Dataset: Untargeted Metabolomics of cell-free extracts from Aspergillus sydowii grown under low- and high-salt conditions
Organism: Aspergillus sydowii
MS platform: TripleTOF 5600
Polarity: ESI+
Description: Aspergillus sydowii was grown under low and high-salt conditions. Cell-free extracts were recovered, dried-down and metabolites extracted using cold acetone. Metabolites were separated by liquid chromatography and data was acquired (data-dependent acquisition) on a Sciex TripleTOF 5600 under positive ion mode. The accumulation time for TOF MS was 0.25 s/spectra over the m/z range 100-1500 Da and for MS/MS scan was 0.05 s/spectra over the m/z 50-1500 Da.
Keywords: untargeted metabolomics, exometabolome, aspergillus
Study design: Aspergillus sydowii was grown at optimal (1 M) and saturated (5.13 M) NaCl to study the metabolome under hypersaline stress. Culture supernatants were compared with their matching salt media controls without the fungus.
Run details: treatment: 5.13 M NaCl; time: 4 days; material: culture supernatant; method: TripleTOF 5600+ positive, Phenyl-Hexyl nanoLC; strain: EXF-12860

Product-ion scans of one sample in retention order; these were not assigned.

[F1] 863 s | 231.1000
143.1128,42; 147.0814,24; 171.0996,46; 173.0111,75; 184.9874,48; 185.0587,100; 185.1055,23; 185.1373,19; 189.9931,33; 203.0668,50; 203.0910,36; 213.0467,19; 213.0876,28; 213.1517,35

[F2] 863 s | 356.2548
157.1338,11; 172.1329,100; 185.1243,6; 268.0016,10

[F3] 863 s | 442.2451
123.1149,4; 171.0710,3; 216.1255,13; 228.1220,63; 254.1412,7; 442.2416,100

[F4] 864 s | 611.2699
86.0970,11; 235.1074,16; 263.1075,6; 349.1707,6; 376.1866,100

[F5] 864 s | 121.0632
57.0707,1; 57.0747,3; 61.0315,5; 61.0662,3; 75.0301,1; 75.0419,3; 75.0511,2; 79.0566,2; 89.0628,2; 93.0347,3; 93.0688,8; 103.0548,2; 121.0640,100

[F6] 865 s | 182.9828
97.9692,23; 98.9834,10; 105.0341,12; 113.9639,5; 127.0157,17; 137.0940,5; 137.9655,19; 138.9708,6; 141.9360,9; 141.9568,100; 155.0464,22

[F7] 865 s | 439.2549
139.0749,5; 201.1119,100; 245.1383,29; 289.1693,18; 315.0835,10; 326.1776,6; 333.1937,22; 421.2421,16

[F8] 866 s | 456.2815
133.0883,11; 201.1111,100; 211.1398,7; 245.1423,30; 289.1650,26; 333.1935,20; 346.2635,13; 377.2147,8; 420.2609,10; 421.2404,38; 421.2613,21; 438.1601,29; 438.2834,21; 439.2688,14

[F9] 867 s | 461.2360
120.0803,1; 241.0395,5; 259.0517,12; 261.1561,3; 262.1594,2; 268.1556,2; 316.0869,2; 396.9843,2; 403.1107,2; 415.1620,1; 415.1862,3; 443.1604,10; 443.2125,1; 461.2379,100

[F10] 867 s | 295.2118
89.0595,37; 101.0962,22; 133.0865,47; 145.1206,9; 145.1297,10; 177.1151,12; 239.1482,24; 249.1100,42; 249.1632,25; 267.1159,63; 277.1110,23; 277.1448,13; 277.1628,11; 295.2132,100

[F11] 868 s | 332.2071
142.1208,16; 157.1492,2; 159.0645,6; 174.1440,12; 224.0991,2; 232.1162,10; 254.1246,4; 272.1202,2; 272.1423,3; 288.0378,2; 296.1202,2; 296.1412,2; 314.1485,2; 332.2058,100

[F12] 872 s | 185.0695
97.1029,3; 98.9601,4; 99.9718,6; 111.1156,2; 114.9568,6; 115.9636,5; 121.1019,4; 139.1140,10; 139.9613,3; 139.9898,4; 140.9935,4; 143.9587,40; 167.0609,4; 185.0711,100
